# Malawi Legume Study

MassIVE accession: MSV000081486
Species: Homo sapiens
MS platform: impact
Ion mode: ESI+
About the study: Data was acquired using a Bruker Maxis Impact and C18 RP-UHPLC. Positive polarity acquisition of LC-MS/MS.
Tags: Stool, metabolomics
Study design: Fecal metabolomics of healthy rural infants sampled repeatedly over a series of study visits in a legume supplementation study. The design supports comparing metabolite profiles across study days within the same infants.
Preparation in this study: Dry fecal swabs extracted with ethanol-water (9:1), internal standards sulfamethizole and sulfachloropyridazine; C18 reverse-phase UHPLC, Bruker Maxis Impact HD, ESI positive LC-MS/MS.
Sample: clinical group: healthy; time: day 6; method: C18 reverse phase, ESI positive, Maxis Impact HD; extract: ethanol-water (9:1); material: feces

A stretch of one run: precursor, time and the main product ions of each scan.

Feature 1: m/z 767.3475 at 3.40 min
120.083 / 46; 164.085 / 49; 222.042 / 49; 265.127 / 60; 283.145 / 43; 343.168 / 56; 345.151 / 46; 385.175 / 52
444.186 / 42; 481.143 / 45; 501.181 / 46; 519.198 / 1000; 520.207 / 187; 571.190 / 44; 602.148 / 53; 609.298 / 44
642.142 / 45; 643.281 / 131; 696.298 / 48; 765.324 / 84; 765.355 / 106; 767.348 / 915

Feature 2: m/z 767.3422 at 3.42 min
131.002 / 35; 149.063 / 40; 211.121 / 52; 283.141 / 41; 335.102 / 50; 343.163 / 159; 352.107 / 36; 385.164 / 37
444.202 / 41; 448.475 / 36; 462.162 / 39; 501.999 / 43; 502.524 / 39; 519.200 / 921; 520.195 / 199; 521.207 / 59
617.454 / 39; 643.263 / 52; 645.297 / 43; 653.672 / 39; 765.330 / 102; 767.348 / 1000

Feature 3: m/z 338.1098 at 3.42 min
115.032 / 83; 115.154 / 72; 124.074 / 214; 152.069 / 72; 165.073 / 83; 167.043 / 76; 179.095 / 72; 181.022 / 134
218.083 / 123; 243.027 / 116; 253.056 / 87; 261.058 / 127; 269.105 / 170; 280.029 / 109; 291.944 / 76; 298.212 / 87
307.000 / 94; 314.964 / 80; 316.025 / 83; 319.224 / 91; 336.124 / 80; 338.110 / 1000

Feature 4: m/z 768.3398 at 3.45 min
120.083 / 58; 124.088 / 67; 181.115 / 83; 214.153 / 71; 259.054 / 62; 286.137 / 65; 293.761 / 60; 343.165 / 214
385.137 / 58; 503.201 / 77; 519.198 / 1000; 520.135 / 60; 520.197 / 248; 554.860 / 60; 627.366 / 73; 635.065 / 69
640.624 / 60; 641.933 / 62; 674.179 / 60; 678.476 / 60; 765.339 / 65; 768.349 / 183

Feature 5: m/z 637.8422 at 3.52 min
120.079 / 213; 185.168 / 161; 198.123 / 116; 229.155 / 1000; 230.159 / 385; 276.031 / 105; 289.119 / 100; 332.228 / 119
333.163 / 127; 337.094 / 152; 346.040 / 102; 517.586 / 127; 523.761 / 119; 545.315 / 263; 548.437 / 116; 560.390 / 105
573.307 / 102; 583.311 / 133; 584.323 / 136; 591.075 / 125; 635.307 / 213; 636.291 / 152

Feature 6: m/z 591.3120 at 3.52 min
164.072 / 174; 239.155 / 84; 260.130 / 158; 269.124 / 87; 277.149 / 119; 282.004 / 90; 310.102 / 103; 314.049 / 103
343.168 / 1000; 344.164 / 113; 356.412 / 106; 381.127 / 87; 397.139 / 119; 413.916 / 106; 443.228 / 106; 466.225 / 106
468.162 / 116; 469.176 / 111; 542.110 / 100; 586.060 / 119; 589.288 / 98; 591.317 / 309

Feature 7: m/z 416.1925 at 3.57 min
109.026 / 59; 145.096 / 49; 151.081 / 73; 151.096 / 57; 161.088 / 59; 166.086 / 65; 168.082 / 48; 187.101 / 51
189.088 / 54; 217.084 / 56; 244.103 / 56; 290.106 / 1000; 291.107 / 467; 292.115 / 205; 293.117 / 86; 350.115 / 49
370.151 / 51; 373.225 / 51; 375.157 / 80; 385.683 / 57; 414.035 / 49; 416.194 / 266

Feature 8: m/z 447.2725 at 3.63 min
99.988 / 42; 102.970 / 41; 126.084 / 48; 150.020 / 54; 168.104 / 40; 175.148 / 47; 182.097 / 37; 225.953 / 54
284.906 / 37; 315.125 / 45; 353.241 / 52; 372.262 / 58; 382.125 / 40; 382.998 / 37; 404.449 / 40; 408.699 / 50
420.199 / 45; 435.253 / 48; 444.758 / 44; 445.219 / 69; 445.251 / 120; 447.273 / 1000

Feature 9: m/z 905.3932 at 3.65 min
215.143 / 40; 255.210 / 31; 302.909 / 34; 315.124 / 33; 325.117 / 33; 355.023 / 34; 364.163 / 36; 394.135 / 55
445.205 / 31; 498.926 / 36; 500.151 / 31; 561.685 / 38; 571.427 / 33; 624.545 / 31; 637.182 / 32; 727.987 / 32
757.620 / 43; 772.047 / 36; 871.349 / 36; 890.764 / 33; 902.255 / 33; 905.387 / 1000

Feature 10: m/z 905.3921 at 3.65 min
166.075 / 22; 234.086 / 21; 289.162 / 32; 294.936 / 23; 467.037 / 21; 492.494 / 31; 516.190 / 24; 531.694 / 25
549.711 / 23; 597.225 / 30; 598.203 / 25; 626.173 / 29; 647.361 / 24; 656.103 / 23; 658.298 / 22; 664.245 / 23
781.338 / 25; 811.950 / 23; 889.336 / 22; 902.264 / 22; 903.380 / 37; 905.388 / 1000

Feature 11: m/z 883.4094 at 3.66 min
230.038 / 153; 250.146 / 159; 256.055 / 305; 298.103 / 190; 313.168 / 122; 323.092 / 1000; 411.177 / 112; 422.164 / 288
437.213 / 119; 439.206 / 112; 464.232 / 125; 487.165 / 108; 500.136 / 119; 513.373 / 159; 581.723 / 125; 617.244 / 268
618.242 / 156; 682.231 / 122; 711.190 / 108; 734.798 / 108; 880.350 / 108; 883.397 / 488

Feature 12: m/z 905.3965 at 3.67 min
168.105 / 109; 171.067 / 92; 202.119 / 89; 234.086 / 121; 257.085 / 107; 425.166 / 89; 476.193 / 89; 481.128 / 89
489.201 / 107; 562.122 / 101; 571.258 / 107; 583.208 / 154; 598.226 / 169; 686.574 / 98; 706.934 / 98; 782.400 / 95
812.538 / 95; 813.309 / 107; 854.278 / 98; 896.793 / 98; 903.383 / 207; 905.391 / 1000

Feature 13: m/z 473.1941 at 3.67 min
111.931 / 36; 136.076 / 54; 157.045 / 32; 166.080 / 90; 200.096 / 35; 215.034 / 37; 221.023 / 35; 228.052 / 33
232.046 / 34; 329.093 / 50; 330.102 / 58; 341.403 / 45; 346.116 / 36; 346.151 / 76; 347.057 / 47; 347.105 / 1000
348.032 / 45; 348.112 / 355; 349.105 / 102; 353.242 / 46; 399.007 / 42; 470.135 / 34

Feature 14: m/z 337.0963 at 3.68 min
96.081 / 79; 120.081 / 147; 124.077 / 122; 125.081 / 173; 126.091 / 400; 135.114 / 82; 149.063 / 102; 173.059 / 91
209.076 / 79; 213.085 / 82; 254.103 / 156; 262.105 / 178; 263.019 / 82; 273.007 / 88; 274.103 / 77; 315.133 / 371
324.142 / 1000; 324.326 / 79; 324.673 / 108; 325.145 / 213; 325.266 / 102; 326.133 / 85

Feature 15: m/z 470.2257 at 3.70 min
77.110 / 26; 110.071 / 28; 162.094 / 32; 164.072 / 57; 166.083 / 24; 180.051 / 30; 212.017 / 25; 213.104 / 29
259.087 / 34; 281.132 / 27; 329.098 / 45; 345.144 / 157; 346.148 / 122; 347.105 / 1000; 348.110 / 108; 349.103 / 50
390.112 / 26; 392.126 / 29; 416.733 / 26; 422.303 / 34; 454.218 / 32; 468.306 / 132

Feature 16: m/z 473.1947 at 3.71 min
141.037 / 23; 164.069 / 29; 166.086 / 28; 180.048 / 71; 214.128 / 39; 242.065 / 24; 271.098 / 23; 287.078 / 30
329.096 / 57; 345.139 / 105; 346.148 / 70; 347.106 / 1000; 348.110 / 212; 349.108 / 29; 470.245 / 25

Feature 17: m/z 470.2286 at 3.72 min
126.030 / 26; 144.093 / 28; 166.089 / 49; 168.088 / 33; 180.049 / 114; 182.044 / 27; 216.011 / 27; 245.075 / 30
265.127 / 31; 271.093 / 28; 329.096 / 42; 334.179 / 31; 345.147 / 184; 346.151 / 40; 347.105 / 1000; 348.109 / 186
349.108 / 49; 397.314 / 51; 433.755 / 29; 467.275 / 32; 468.306 / 132; 470.233 / 55

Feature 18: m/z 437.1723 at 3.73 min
137.062 / 384; 172.078 / 425; 215.140 / 575; 225.041 / 384; 245.079 / 438; 246.961 / 384; 256.166 / 384; 269.190 / 397
281.016 / 411; 299.956 / 493; 303.170 / 795; 313.093 / 1000; 314.102 / 726; 315.110 / 575; 327.079 / 479; 328.027 / 425
352.064 / 466; 381.282 / 630; 399.308 / 466; 400.152 / 425; 422.957 / 397; 435.229 / 479

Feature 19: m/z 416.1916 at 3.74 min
83.051 / 49; 130.063 / 56; 158.061 / 134; 159.113 / 56; 163.009 / 63; 172.075 / 71; 173.093 / 52; 186.089 / 134
188.070 / 96; 190.083 / 63; 198.097 / 52; 272.086 / 56; 274.149 / 57; 290.101 / 1000; 291.112 / 273; 292.122 / 129
293.130 / 54; 319.093 / 57; 333.016 / 54; 352.077 / 54; 398.230 / 66; 416.188 / 221

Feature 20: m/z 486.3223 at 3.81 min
168.099 / 88; 190.015 / 75; 244.133 / 106; 254.140 / 109; 254.206 / 83; 255.898 / 135; 264.131 / 78; 271.141 / 124
299.973 / 117; 303.140 / 91; 303.172 / 96; 337.860 / 101; 355.259 / 148; 359.157 / 316; 360.163 / 155; 374.287 / 75
431.272 / 78; 437.011 / 88; 450.243 / 86; 480.158 / 88; 484.247 / 104; 486.321 / 1000

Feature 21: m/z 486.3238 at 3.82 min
95.046 / 110; 172.126 / 114; 195.115 / 107; 201.011 / 107; 225.118 / 147; 226.112 / 174; 257.201 / 117; 261.881 / 114
297.849 / 137; 303.174 / 107; 346.947 / 124; 359.161 / 619; 360.162 / 324; 396.108 / 117; 403.073 / 154; 405.208 / 137
440.970 / 124; 476.730 / 124; 484.239 / 141; 484.279 / 114; 484.305 / 114; 486.325 / 1000

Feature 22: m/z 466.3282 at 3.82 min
87.107 / 145; 95.059 / 172; 105.070 / 94; 112.092 / 103; 136.087 / 109; 154.096 / 181; 166.085 / 181; 180.082 / 103
180.101 / 109; 218.130 / 106; 222.929 / 97; 224.131 / 100; 226.144 / 100; 282.112 / 97; 303.243 / 115; 345.149 / 109
422.294 / 163; 426.205 / 100; 429.194 / 121; 463.259 / 94; 464.729 / 118; 466.327 / 1000

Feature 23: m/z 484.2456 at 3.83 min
113.061 / 95; 124.073 / 103; 129.106 / 154; 152.074 / 117; 166.088 / 159; 197.117 / 109; 216.074 / 101; 251.130 / 123
269.132 / 182; 271.148 / 282; 272.148 / 117; 275.181 / 92; 295.878 / 109; 307.100 / 117; 310.908 / 95; 331.165 / 207
359.160 / 1000; 360.167 / 296; 398.973 / 112; 451.275 / 95; 460.495 / 95; 484.243 / 131

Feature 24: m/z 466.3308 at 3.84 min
86.096 / 70; 124.999 / 75; 144.006 / 84; 146.061 / 79; 156.079 / 89; 162.901 / 77; 180.102 / 77; 241.132 / 79
285.006 / 82; 292.221 / 77; 295.021 / 68; 321.015 / 72; 339.146 / 70; 349.042 / 93; 399.131 / 96; 420.125 / 70
424.346 / 82; 448.198 / 75; 463.275 / 72; 464.013 / 91; 464.267 / 89; 466.326 / 1000

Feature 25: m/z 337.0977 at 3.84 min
117.075 / 451; 126.083 / 887; 160.921 / 394; 169.021 / 380; 188.144 / 760; 213.007 / 366; 218.077 / 465; 226.043 / 338
238.073 / 437; 257.139 / 507; 260.102 / 591; 265.989 / 422; 274.106 / 394; 296.015 / 493; 315.129 / 409; 315.998 / 409
317.171 / 422; 318.145 / 479; 323.128 / 352; 324.142 / 1000; 326.144 / 451; 333.161 / 479

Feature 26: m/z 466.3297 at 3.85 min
93.071 / 61; 121.095 / 78; 154.098 / 86; 160.135 / 56; 189.094 / 74; 211.043 / 56; 246.165 / 60; 271.205 / 61
292.122 / 54; 319.161 / 52; 344.174 / 115; 407.290 / 73; 411.211 / 61; 419.100 / 52; 419.732 / 63; 425.080 / 54
429.262 / 58; 441.119 / 91; 446.975 / 58; 448.316 / 58; 464.279 / 54; 466.326 / 1000

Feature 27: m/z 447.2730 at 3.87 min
109.102 / 60; 136.917 / 58; 156.074 / 55; 209.113 / 96; 272.030 / 60; 292.134 / 53; 293.206 / 45; 304.152 / 45
330.104 / 53; 339.232 / 43; 353.254 / 62; 369.975 / 70; 377.137 / 48; 383.107 / 53; 384.093 / 53; 422.207 / 53
426.130 / 52; 427.040 / 55; 443.208 / 68; 445.239 / 58; 445.292 / 55; 447.274 / 1000

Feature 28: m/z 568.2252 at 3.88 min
118.082 / 159; 131.989 / 112; 161.141 / 106; 333.146 / 106; 391.210 / 139; 393.207 / 336; 394.210 / 127; 411.222 / 620
412.231 / 156; 429.233 / 667; 443.268 / 109; 447.248 / 319; 448.250 / 215; 481.254 / 130; 491.177 / 227; 509.194 / 363
527.206 / 375; 528.193 / 162; 545.208 / 1000; 546.207 / 366; 563.214 / 171; 566.319 / 112

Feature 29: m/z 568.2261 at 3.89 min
293.016 / 73; 321.680 / 73; 338.108 / 73; 355.191 / 68; 393.215 / 87; 398.083 / 80; 408.290 / 68; 411.218 / 230
412.220 / 217; 429.227 / 298; 430.235 / 68; 434.013 / 67; 447.245 / 337; 448.245 / 77; 491.172 / 112; 510.189 / 78
511.196 / 122; 527.207 / 193; 528.194 / 95; 545.208 / 1000; 546.212 / 237; 547.215 / 193

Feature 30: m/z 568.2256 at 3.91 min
144.879 / 94; 180.099 / 96; 212.034 / 80; 259.084 / 91; 354.276 / 91; 355.256 / 118; 393.210 / 265; 401.015 / 107
411.220 / 477; 429.235 / 604; 447.094 / 89; 447.239 / 232; 449.241 / 111; 465.251 / 116; 491.138 / 107; 509.183 / 303
527.200 / 383; 528.195 / 105; 545.206 / 1000; 546.219 / 307; 547.205 / 225; 563.231 / 85

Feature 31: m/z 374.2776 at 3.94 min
107.088 / 20; 133.101 / 34; 135.118 / 20; 145.102 / 49; 147.117 / 45; 159.117 / 37; 161.133 / 25; 171.119 / 35
185.132 / 27; 199.146 / 27; 207.140 / 22; 213.165 / 77; 245.154 / 33; 247.168 / 36; 261.186 / 24; 313.215 / 22
337.251 / 33; 338.256 / 27; 355.263 / 1000; 356.267 / 271; 357.273 / 39; 374.275 / 94

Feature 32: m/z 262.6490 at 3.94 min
79.054 / 148; 133.103 / 130; 144.039 / 105; 144.072 / 148; 147.060 / 114; 171.032 / 151; 176.081 / 313; 177.083 / 175
196.094 / 247; 201.045 / 108; 205.104 / 102; 211.116 / 102; 215.120 / 340; 221.085 / 126; 224.127 / 1000; 232.101 / 114
233.131 / 491; 236.134 / 178; 242.136 / 723; 251.141 / 624; 254.149 / 151; 261.114 / 319

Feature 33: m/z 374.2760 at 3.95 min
107.086 / 30; 119.086 / 33; 131.084 / 24; 133.099 / 37; 135.119 / 21; 145.102 / 55; 147.117 / 27; 159.116 / 39
161.132 / 23; 175.151 / 21; 185.135 / 21; 193.125 / 24; 213.166 / 57; 245.152 / 23; 247.173 / 37; 261.184 / 36
313.216 / 23; 337.253 / 48; 355.263 / 1000; 356.266 / 308; 357.267 / 39; 374.277 / 88

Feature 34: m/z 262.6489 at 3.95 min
159.030 / 97; 177.085 / 124; 178.086 / 64; 185.084 / 66; 201.104 / 73; 215.090 / 69; 215.114 / 89; 216.026 / 69
218.154 / 80; 221.071 / 64; 223.099 / 69; 224.124 / 252; 226.190 / 97; 230.115 / 73; 232.125 / 69; 233.128 / 137
242.138 / 365; 245.142 / 73; 250.137 / 119; 259.135 / 77; 261.109 / 1000; 261.137 / 137

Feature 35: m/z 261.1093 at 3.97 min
85.028 / 52; 124.072 / 123; 181.077 / 103; 183.136 / 60; 189.072 / 92; 198.126 / 75; 206.037 / 69; 242.130 / 66
244.184 / 66; 245.100 / 86; 245.140 / 52; 249.229 / 123; 250.069 / 63; 250.137 / 60; 253.173 / 77; 261.108 / 1000

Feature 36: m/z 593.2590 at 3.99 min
136.075 / 33; 164.068 / 40; 211.124 / 38; 343.166 / 1000; 344.171 / 254; 345.169 / 30; 395.229 / 39; 413.234 / 196
414.241 / 44; 431.245 / 77; 449.255 / 28; 466.232 / 49; 467.240 / 37; 493.191 / 62; 494.200 / 40; 511.199 / 123
512.214 / 46; 529.216 / 115; 530.223 / 50; 531.224 / 31; 547.218 / 37; 591.317 / 540

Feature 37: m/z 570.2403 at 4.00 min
80.055 / 214; 89.057 / 151; 147.118 / 184; 394.211 / 151; 411.223 / 595; 412.187 / 147; 412.229 / 274; 413.236 / 458
427.237 / 154; 429.231 / 405; 431.244 / 151; 440.006 / 151; 447.236 / 181; 493.189 / 157; 494.592 / 147; 511.193 / 147
512.217 / 207; 519.389 / 204; 527.192 / 759; 529.208 / 321; 545.206 / 1000; 547.214 / 144

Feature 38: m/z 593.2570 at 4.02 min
164.072 / 31; 211.121 / 50; 225.138 / 29; 269.132 / 27; 343.166 / 1000; 344.168 / 271; 395.230 / 57; 396.238 / 28
413.233 / 155; 431.248 / 112; 449.257 / 45; 465.221 / 35; 466.233 / 95; 467.235 / 75; 493.197 / 75; 511.204 / 107
512.193 / 46; 529.214 / 271; 530.212 / 37; 547.221 / 59; 591.248 / 35; 591.316 / 717

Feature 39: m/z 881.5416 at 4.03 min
149.137 / 82; 159.118 / 108; 177.052 / 84; 217.101 / 98; 255.185 / 113; 279.164 / 82; 291.130 / 141; 337.254 / 134
351.090 / 91; 355.262 / 1000; 356.266 / 271; 357.280 / 141; 373.270 / 585; 374.273 / 173; 391.285 / 221; 392.285 / 189
393.210 / 84; 393.296 / 82; 396.223 / 91; 584.244 / 82; 784.562 / 94; 801.584 / 91

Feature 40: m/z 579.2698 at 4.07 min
103.072 / 47; 133.073 / 60; 151.041 / 53; 166.086 / 205; 180.109 / 45; 271.095 / 77; 289.107 / 260; 291.172 / 151
292.177 / 63; 303.177 / 137; 304.115 / 70; 316.119 / 150; 320.244 / 45; 326.988 / 45; 436.171 / 139; 437.182 / 48
454.186 / 1000; 455.189 / 251; 456.211 / 82; 576.283 / 48; 577.299 / 57; 579.275 / 46

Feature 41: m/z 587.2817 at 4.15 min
295.111 / 86; 297.115 / 73; 318.154 / 87; 333.185 / 156; 343.165 / 1000; 344.176 / 261; 346.192 / 154; 348.206 / 152
360.206 / 172; 390.183 / 103; 404.196 / 210; 406.225 / 77; 421.230 / 113; 462.201 / 203; 463.210 / 243; 464.216 / 538
465.223 / 335; 466.227 / 181; 467.239 / 117; 527.204 / 98; 585.263 / 82; 587.281 / 607

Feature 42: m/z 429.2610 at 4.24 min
86.095 / 17; 107.089 / 17; 127.040 / 22; 167.022 / 17; 169.046 / 22; 185.134 / 21; 206.123 / 21; 218.061 / 19
221.123 / 17; 273.153 / 30; 297.157 / 18; 307.241 / 17; 336.844 / 19; 337.250 / 17; 361.133 / 17; 386.272 / 21
394.704 / 17; 406.715 / 18; 409.246 / 19; 424.231 / 19; 427.241 / 145; 429.261 / 1000

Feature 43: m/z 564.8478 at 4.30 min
80.053 / 280; 89.059 / 701; 102.068 / 188; 124.080 / 611; 133.086 / 1000; 146.098 / 120; 155.096 / 399; 159.102 / 109
164.105 / 149; 168.108 / 269; 177.114 / 380; 183.159 / 114; 188.097 / 130; 197.092 / 114; 221.136 / 174; 233.073 / 160
251.086 / 133; 265.165 / 122; 369.015 / 120; 393.205 / 122; 513.925 / 133; 563.306 / 285

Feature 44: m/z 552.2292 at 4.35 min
80.054 / 80; 89.059 / 170; 117.091 / 43; 124.080 / 107; 133.086 / 288; 144.075 / 53; 146.094 / 106; 177.112 / 118
188.110 / 45; 269.107 / 45; 323.160 / 43; 395.229 / 99; 413.236 / 321; 414.240 / 83; 431.248 / 150; 493.191 / 149
494.204 / 45; 511.203 / 256; 529.137 / 49; 529.214 / 1000; 530.217 / 263; 531.214 / 118

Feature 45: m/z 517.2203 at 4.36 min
124.084 / 52; 142.939 / 1000; 144.935 / 77; 146.094 / 55; 161.131 / 45; 162.088 / 45; 162.117 / 225; 196.135 / 47
200.772 / 52; 250.800 / 53; 312.146 / 48; 336.135 / 47; 395.054 / 48; 417.233 / 67; 432.230 / 62; 441.109 / 50
442.494 / 60; 484.261 / 50; 486.049 / 57; 513.535 / 60; 515.419 / 47; 517.223 / 599

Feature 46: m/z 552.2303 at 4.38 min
80.054 / 29; 89.060 / 57; 102.068 / 51; 124.081 / 21; 133.086 / 82; 269.103 / 24; 357.291 / 24; 395.228 / 143
413.235 / 336; 414.240 / 57; 431.247 / 137; 432.259 / 27; 443.141 / 22; 493.191 / 125; 494.197 / 29; 511.204 / 270
512.210 / 66; 513.206 / 26; 529.213 / 1000; 530.215 / 280; 531.214 / 137; 547.222 / 48

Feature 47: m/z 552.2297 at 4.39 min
102.067 / 23; 146.092 / 29; 251.102 / 22; 269.106 / 35; 395.224 / 110; 396.227 / 49; 413.237 / 278; 414.241 / 73
431.245 / 116; 432.249 / 47; 449.260 / 49; 493.193 / 149; 494.194 / 51; 511.207 / 221; 512.211 / 51; 513.206 / 21
520.394 / 22; 529.214 / 1000; 530.216 / 225; 531.217 / 59; 547.226 / 33; 552.232 / 41

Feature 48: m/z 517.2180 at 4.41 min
81.071 / 91; 102.066 / 64; 131.014 / 53; 142.940 / 1000; 160.951 / 227; 162.111 / 129; 166.089 / 57; 174.069 / 53
233.796 / 115; 235.098 / 74; 343.170 / 62; 359.681 / 68; 419.243 / 62; 430.257 / 64; 431.273 / 57; 448.136 / 55
449.301 / 55; 487.554 / 64; 508.741 / 60; 514.381 / 89; 515.373 / 155; 517.219 / 620

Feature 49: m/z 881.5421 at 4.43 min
135.116 / 56; 159.117 / 63; 161.131 / 145; 173.131 / 60; 193.121 / 57; 199.153 / 82; 231.138 / 55; 273.179 / 60
337.251 / 176; 338.254 / 76; 355.217 / 56; 355.264 / 954; 356.268 / 274; 357.276 / 213; 373.276 / 1000; 374.272 / 295
375.283 / 84; 391.280 / 141; 392.287 / 61; 409.294 / 666; 410.299 / 71; 783.564 / 56

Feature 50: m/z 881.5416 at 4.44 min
144.063 / 183; 161.135 / 138; 199.150 / 118; 209.139 / 73; 215.186 / 73; 337.254 / 157; 349.295 / 97; 355.266 / 532
356.268 / 351; 357.280 / 224; 358.289 / 106; 367.293 / 104; 373.275 / 1000; 374.276 / 132; 385.310 / 629; 386.311 / 91
391.286 / 209; 403.320 / 325; 404.332 / 91; 409.295 / 548; 410.305 / 220; 478.202 / 97

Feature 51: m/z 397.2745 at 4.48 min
105.036 / 51; 123.120 / 44; 143.011 / 44; 179.004 / 51; 189.108 / 46; 195.045 / 99; 206.037 / 51; 215.183 / 62
230.954 / 42; 231.093 / 44; 246.916 / 53; 254.943 / 71; 289.115 / 53; 321.082 / 49; 321.247 / 42; 337.115 / 40
357.283 / 153; 358.280 / 77; 361.092 / 55; 395.219 / 111; 395.305 / 44; 397.277 / 1000

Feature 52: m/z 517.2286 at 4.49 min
133.104 / 105; 142.937 / 1000; 149.132 / 67; 154.094 / 75; 160.952 / 126; 174.018 / 67; 189.037 / 89; 201.116 / 89
211.087 / 102; 213.120 / 70; 263.196 / 99; 295.016 / 97; 329.189 / 70; 337.267 / 70; 362.204 / 70; 383.084 / 86
388.191 / 99; 401.342 / 145; 437.276 / 140; 468.009 / 91; 498.241 / 97; 509.239 / 83

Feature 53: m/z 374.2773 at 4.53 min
119.086 / 39; 133.102 / 38; 145.102 / 50; 147.118 / 35; 159.118 / 62; 171.118 / 33; 185.133 / 52; 199.148 / 71
213.165 / 60; 227.180 / 53; 239.180 / 121; 240.182 / 31; 245.154 / 81; 247.169 / 35; 254.203 / 57; 255.208 / 33
273.187 / 37; 337.253 / 69; 355.264 / 1000; 356.267 / 275; 357.270 / 35; 374.278 / 91

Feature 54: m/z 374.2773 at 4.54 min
131.085 / 30; 145.101 / 65; 147.117 / 26; 157.102 / 24; 159.117 / 60; 173.133 / 29; 185.133 / 30; 199.149 / 52
213.165 / 67; 227.180 / 44; 239.179 / 94; 245.154 / 65; 247.169 / 27; 254.204 / 59; 255.210 / 29; 273.185 / 36
319.242 / 26; 337.253 / 69; 355.263 / 1000; 356.267 / 275; 357.270 / 38; 374.277 / 74

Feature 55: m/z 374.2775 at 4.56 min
119.084 / 31; 145.103 / 64; 147.118 / 29; 159.117 / 77; 173.133 / 32; 185.133 / 47; 197.130 / 29; 199.150 / 54
213.165 / 68; 227.181 / 41; 239.180 / 108; 240.184 / 30; 245.155 / 87; 247.170 / 31; 254.204 / 60; 273.187 / 29
319.243 / 31; 337.254 / 59; 355.263 / 1000; 356.267 / 318; 357.271 / 42; 374.278 / 80

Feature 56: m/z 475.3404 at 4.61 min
86.097 / 68; 102.055 / 97; 107.087 / 68; 123.058 / 73; 129.100 / 70; 141.076 / 84; 159.033 / 86; 229.158 / 141
246.965 / 86; 248.032 / 70; 357.283 / 76; 362.235 / 86; 376.294 / 84; 395.044 / 70; 403.994 / 70; 415.111 / 73
433.674 / 70; 439.223 / 89; 458.296 / 86; 462.742 / 84; 473.321 / 165; 475.336 / 1000

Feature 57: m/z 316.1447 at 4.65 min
115.008 / 41; 120.078 / 85; 121.090 / 73; 124.075 / 92; 134.098 / 40; 149.059 / 300; 170.045 / 48; 178.052 / 128
180.060 / 64; 180.102 / 1000; 181.110 / 163; 196.067 / 123; 204.037 / 97; 222.042 / 130; 224.061 / 60; 240.051 / 222
255.166 / 45; 258.063 / 163; 275.130 / 41; 303.168 / 302; 304.173 / 80; 316.149 / 91

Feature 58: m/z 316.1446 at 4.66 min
124.076 / 165; 134.098 / 70; 149.065 / 72; 150.064 / 25; 176.036 / 29; 178.053 / 60; 180.103 / 1000; 181.106 / 161
182.107 / 30; 192.035 / 24; 196.066 / 36; 204.032 / 39; 214.078 / 57; 222.044 / 148; 224.058 / 54; 240.056 / 235
241.056 / 54; 242.065 / 30; 255.164 / 30; 258.064 / 167; 303.173 / 324; 304.175 / 48

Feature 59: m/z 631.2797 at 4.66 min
180.101 / 175; 222.045 / 114; 223.053 / 51; 242.073 / 48; 254.073 / 67; 303.173 / 137; 329.119 / 139; 330.114 / 44
339.112 / 44; 347.131 / 282; 348.133 / 100; 359.129 / 61; 365.139 / 484; 366.142 / 64; 400.131 / 69; 401.135 / 53
452.186 / 49; 506.197 / 76; 507.204 / 55; 508.208 / 89; 509.221 / 61; 631.280 / 1000

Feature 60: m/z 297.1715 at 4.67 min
120.080 / 59; 124.075 / 122; 125.084 / 177; 126.091 / 467; 131.074 / 341; 132.082 / 54; 136.076 / 92; 138.091 / 57
140.078 / 109; 154.077 / 473; 163.078 / 46; 164.070 / 102; 166.087 / 1000; 167.088 / 79; 172.087 / 132; 180.103 / 748
181.106 / 62; 211.124 / 41; 235.130 / 174; 271.148 / 81; 285.156 / 38; 292.174 / 46

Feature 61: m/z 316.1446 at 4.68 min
124.076 / 119; 134.098 / 39; 149.061 / 100; 160.043 / 47; 166.086 / 52; 176.037 / 39; 178.055 / 44; 180.102 / 1000
181.107 / 118; 196.067 / 116; 210.043 / 34; 214.071 / 50; 222.044 / 174; 224.067 / 39; 240.055 / 299; 242.068 / 88
246.162 / 35; 255.161 / 55; 258.065 / 105; 303.170 / 275; 304.176 / 33; 316.144 / 110

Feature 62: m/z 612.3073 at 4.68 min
124.074 / 38; 146.058 / 111; 180.101 / 316; 181.107 / 71; 188.069 / 55; 190.084 / 62; 202.085 / 551; 222.044 / 51
303.173 / 349; 304.177 / 69; 313.152 / 1000; 314.154 / 164; 325.152 / 569; 326.154 / 58; 344.172 / 40; 347.127 / 92
365.137 / 135; 366.156 / 34; 367.165 / 79; 468.248 / 83; 490.234 / 146; 593.328 / 44

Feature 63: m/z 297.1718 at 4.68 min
110.060 / 84; 120.081 / 81; 124.073 / 147; 125.084 / 278; 126.092 / 582; 127.089 / 56; 131.074 / 325; 132.081 / 62
140.077 / 60; 154.076 / 670; 163.082 / 75; 164.072 / 146; 166.087 / 1000; 167.092 / 156; 180.102 / 552; 181.117 / 81
211.126 / 69; 235.129 / 286; 255.147 / 55; 270.133 / 55; 271.145 / 172; 291.171 / 73
